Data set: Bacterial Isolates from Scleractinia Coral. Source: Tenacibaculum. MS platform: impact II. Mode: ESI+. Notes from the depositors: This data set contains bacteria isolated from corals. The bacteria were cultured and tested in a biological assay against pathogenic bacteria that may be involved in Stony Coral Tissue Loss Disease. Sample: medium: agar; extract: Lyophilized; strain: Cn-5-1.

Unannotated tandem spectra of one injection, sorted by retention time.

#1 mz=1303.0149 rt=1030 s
613.5148 ... 100.00 / 1303.0125 ... 42.02 / 337.2852 ... 12.34 / 549.4863 ... 9.46 / 690.4709 ... 4.08

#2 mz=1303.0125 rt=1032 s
613.5146 ... 100.00 / 1303.0129 ... 39.94 / 337.2855 ... 10.53 / 549.4874 ... 7.93 / 690.4723 ... 4.07

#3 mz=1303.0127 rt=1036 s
613.5145 ... 100.00 / 1303.0148 ... 38.67 / 337.2851 ... 10.44 / 549.4872 ... 8.86 / 355.2964 ... 8.56 / 297.2432 ... 4.32 / 690.4695 ... 3.69

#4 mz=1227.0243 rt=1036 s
613.5138 ... 100.00 / 337.2846 ... 10.91 / 355.2955 ... 10.15 / 115.0863 ... 3.61

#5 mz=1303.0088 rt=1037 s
613.5146 ... 100.00 / 1303.0133 ... 38.79 / 355.2948 ... 10.17 / 337.2854 ... 10.03 / 549.4885 ... 8.42 / 690.4737 ... 4.63

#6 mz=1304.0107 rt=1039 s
613.5150 ... 100.00 / 355.2950 ... 10.63 / 337.2837 ... 9.36 / 549.4877 ... 8.33 / 297.2422 ... 5.53 / 535.4354 ... 4.13 / 115.0863 ... 3.53

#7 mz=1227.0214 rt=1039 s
613.5148 ... 100.00 / 337.2849 ... 13.44 / 355.2962 ... 11.82

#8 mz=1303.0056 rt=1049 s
613.5155 ... 100.00 / 1303.0140 ... 40.33 / 337.2853 ... 11.43 / 549.4891 ... 8.10 / 115.0869 ... 3.44

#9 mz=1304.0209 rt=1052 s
613.5146 ... 100.00 / 337.2844 ... 11.46 / 549.4889 ... 8.70 / 115.0863 ... 4.61

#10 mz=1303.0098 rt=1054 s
613.5139 ... 100.00 / 1303.0112 ... 33.08 / 337.2840 ... 11.25 / 355.2946 ... 10.35 / 549.4869 ... 8.78 / 115.0861 ... 6.47 / 535.4339 ... 5.46 / 297.2422 ... 4.15 / 692.4880 ... 4.01

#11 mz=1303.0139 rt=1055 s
613.5155 ... 100.00 / 1303.0150 ... 41.70 / 355.2947 ... 14.37 / 337.2853 ... 10.05 / 549.4883 ... 6.73 / 535.4355 ... 5.92 / 692.4870 ... 5.24 / 115.0863 ... 5.22 / 297.2424 ... 3.67

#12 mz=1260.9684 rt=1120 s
493.4254 ... 100.00 / 613.5149 ... 47.83 / 1260.9670 ... 38.79 / 648.4596 ... 28.78 / 337.2866 ... 5.92 / 115.0866 ... 3.00

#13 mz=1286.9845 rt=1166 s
519.4419 ... 100.00 / 1286.9850 ... 46.53 / 674.4755 ... 42.60 / 613.5152 ... 34.06 / 337.2861 ... 4.83

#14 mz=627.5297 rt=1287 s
115.0866 ... 100.00 / 627.5307 ... 52.39 / 70.0649 ... 22.42 / 97.1010 ... 2.80

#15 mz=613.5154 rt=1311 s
115.0869 ... 100.00 / 613.5162 ... 51.71 / 70.0651 ... 22.51 / 133.0977 ... 6.07 / 319.2773 ... 5.10

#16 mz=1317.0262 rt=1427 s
521.4576 ... 100.00 / 1317.0312 ... 47.51 / 676.4916 ... 28.69 / 641.5466 ... 17.19 / 156.0433 ... 4.15

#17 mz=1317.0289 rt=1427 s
521.4573 ... 100.00 / 1317.0345 ... 51.66 / 676.4921 ... 28.76 / 641.5482 ... 15.41 / 156.0423 ... 3.40

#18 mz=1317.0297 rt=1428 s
521.4581 ... 100.00 / 1317.0331 ... 50.88 / 676.4931 ... 27.59 / 641.5486 ... 18.01 / 156.0427 ... 3.47

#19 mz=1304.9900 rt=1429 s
521.4581 ... 100.00 / 676.4916 ... 35.86 / 1304.9988 ... 29.54 / 627.5319 ... 4.75

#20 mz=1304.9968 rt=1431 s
521.4583 ... 100.00 / 676.4928 ... 27.56 / 1304.9977 ... 23.84 / 1303.0179 ... 5.10 / 629.5135 ... 4.21 / 156.0422 ... 3.36

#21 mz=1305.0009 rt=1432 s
521.4584 ... 100.00 / 676.4927 ... 27.12 / 1304.9996 ... 24.78 / 156.0428 ... 4.80 / 629.5130 ... 4.26 / 1303.0166 ... 4.24

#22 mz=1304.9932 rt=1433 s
521.4580 ... 100.00 / 676.4926 ... 25.68 / 1304.9994 ... 25.32 / 156.0425 ... 4.25 / 1303.0186 ... 3.85 / 629.5137 ... 3.79

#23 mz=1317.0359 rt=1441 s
521.4556 ... 100.00 / 1317.0258 ... 41.99 / 676.4908 ... 27.20 / 641.5464 ... 17.71 / 156.0414 ... 2.56

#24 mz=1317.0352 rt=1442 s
521.4561 ... 100.00 / 1317.0289 ... 46.36 / 676.4904 ... 27.64 / 641.5458 ... 17.91 / 156.0417 ... 3.87

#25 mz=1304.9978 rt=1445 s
521.4570 ... 100.00 / 676.4901 ... 35.28 / 1304.9927 ... 34.84 / 156.0419 ... 4.31
